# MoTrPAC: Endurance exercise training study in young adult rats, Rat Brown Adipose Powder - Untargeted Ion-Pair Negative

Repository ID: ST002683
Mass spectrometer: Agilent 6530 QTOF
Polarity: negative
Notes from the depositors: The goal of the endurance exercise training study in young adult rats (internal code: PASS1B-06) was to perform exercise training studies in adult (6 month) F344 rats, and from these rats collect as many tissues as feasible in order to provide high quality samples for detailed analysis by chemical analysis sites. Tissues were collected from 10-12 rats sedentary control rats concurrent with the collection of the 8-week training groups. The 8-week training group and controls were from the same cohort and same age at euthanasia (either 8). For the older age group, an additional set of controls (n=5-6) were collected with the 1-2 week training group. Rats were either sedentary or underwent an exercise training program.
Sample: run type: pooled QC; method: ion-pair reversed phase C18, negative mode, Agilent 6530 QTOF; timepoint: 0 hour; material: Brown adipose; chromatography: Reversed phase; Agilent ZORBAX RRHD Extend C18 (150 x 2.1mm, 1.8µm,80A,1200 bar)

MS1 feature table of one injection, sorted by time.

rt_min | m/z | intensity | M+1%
16.20 | 532.437 | 2.3e3 | -
16.20 | 535.411 | 2.0e3 | -
16.21 | 752.467 | 6.4e3 | 58
16.21 | 971.727 | 6.1e3 | 74
16.21 | 381.174 | 5.8e3 | 30
16.21 | 749.492 | 5.7e3 | 58
16.21 | 611.544 | 5.3e3 | 54
16.21 | 533.206 | 5.3e3 | 35
16.21 | 530.232 | 5.0e3 | 30
16.21 | 536.182 | 3.7e3 | -
16.21 | 618.185 | 2.7e3 | -
16.21 | 754.671 | 2.4e3 | 45
16.21 | 317.226 | 2.3e3 | -
16.21 | 837.444 | 2.1e3 | 47
16.21 | 1053.724 | 2.0e3 | -
16.21 | 974.701 | 1.9e3 | -
16.23 | 424.191 | 3.7e3 | -
16.23 | 682.421 | 2.2e3 | -
16.23 | 834.475 | 1.8e3 | -
16.25 | 949.536 | 3.6e3 | 70
16.25 | 949.881 | 2.3e3 | 74
16.26 | 460.184 | 2.6e3 | -
16.28 | 1038.018 | 3.4e3 | -
16.28 | 580.117 | 2.1e3 | -
16.30 | 549.293 | 8.2e3 | 35
16.30 | 634.270 | 6.1e3 | 31
16.30 | 719.248 | 5.5e3 | 29
16.30 | 804.223 | 4.9e3 | 29
16.30 | 889.202 | 4.0e3 | 30
16.30 | 974.180 | 3.3e3 | 36
16.30 | 1144.136 | 2.1e3 | -
16.31 | 578.351 | 2.8e3 | 60
16.31 | 319.266 | 2.0e3 | -
16.31 | 810.495 | 2.0e3 | 51
16.31 | 1059.158 | 1.9e3 | -
16.35 | 354.226 | 6.0e3 | -
16.35 | 569.355 | 3.7e3 | -
16.35 | 126.989 | 2.6e3 | -
16.36 | 351.252 | 6.0e3 | -
16.36 | 786.492 | 4.1e3 | 43
16.36 | 651.079 | 3.2e3 | -
16.36 | 566.101 | 3.1e3 | -
16.36 | 418.301 | 2.5e3 | -
16.36 | 566.383 | 1.8e3 | -
16.38 | 858.516 | 2.3e3 | 56
16.38 | 965.549 | 1.9e3 | -
16.40 | 492.320 | 4.3e3 | 43
16.40 | 1122.995 | 4.0e3 | -
16.41 | 889.523 | 3.1e3 | 59
16.41 | 891.535 | 2.5e3 | 67
16.41 | 623.348 | 2.4e3 | -
16.41 | 954.254 | 1.9e3 | -
16.43 | 604.365 | 4.0e3 | 54
16.43 | 443.248 | 3.3e3 | 42
16.43 | 506.243 | 2.2e3 | -
16.43 | 477.220 | 2.0e3 | -
16.43 | 939.278 | 1.9e3 | -
16.45 | 596.392 | 5.0e3 | 50
16.45 | 637.519 | 4.1e3 | -
16.45 | 467.287 | 3.6e3 | -
16.45 | 489.177 | 3.2e3 | -
16.45 | 386.328 | 3.1e3 | -
16.45 | 615.536 | 3.1e3 | -
16.45 | 474.245 | 2.8e3 | -
16.45 | 913.578 | 2.7e3 | 77
16.45 | 846.520 | 2.4e3 | -
16.45 | 444.315 | 2.4e3 | 41
16.45 | 684.347 | 2.1e3 | 51
16.46 | 596.395 | 5.3e3 | 48
16.46 | 357.280 | 4.6e3 | 34
16.46 | 854.302 | 2.5e3 | -
16.48 | 951.554 | 2.2e3 | -
16.50 | 864.567 | 4.2e3 | -
16.50 | 861.510 | 2.1e3 | 70
16.51 | 868.064 | 3.1e3 | -
16.51 | 417.323 | 2.3e3 | -
16.51 | 466.330 | 2.2e3 | -
16.53 | 354.226 | 8.5e3 | 24
16.53 | 931.523 | 3.9e3 | 74
16.53 | 352.251 | 3.1e3 | -
16.53 | 848.553 | 2.3e3 | -
16.53 | 451.161 | 2.2e3 | -
16.53 | 436.229 | 2.1e3 | -
16.53 | 896.977 | 1.9e3 | -
16.55 | 743.813 | 1.9e3 | -
16.56 | 1039.231 | 2.3e3 | -
16.58 | 494.329 | 2.5e3 | -
16.58 | 749.489 | 2.3e3 | -
16.60 | 716.459 | 2.2e3 | -
16.61 | 571.372 | 5.6e3 | 36
16.61 | 893.548 | 3.5e3 | 54
16.61 | 852.541 | 3.1e3 | -
16.61 | 572.312 | 2.7e3 | -
16.61 | 788.509 | 2.0e3 | -
16.63 | 748.485 | 3.8e3 | -
16.63 | 459.328 | 3.4e3 | -
16.65 | 907.530 | 4.0e3 | 57
16.65 | 856.503 | 3.5e3 | 43
16.65 | 864.583 | 2.8e3 | -
16.65 | 568.398 | 2.4e3 | -
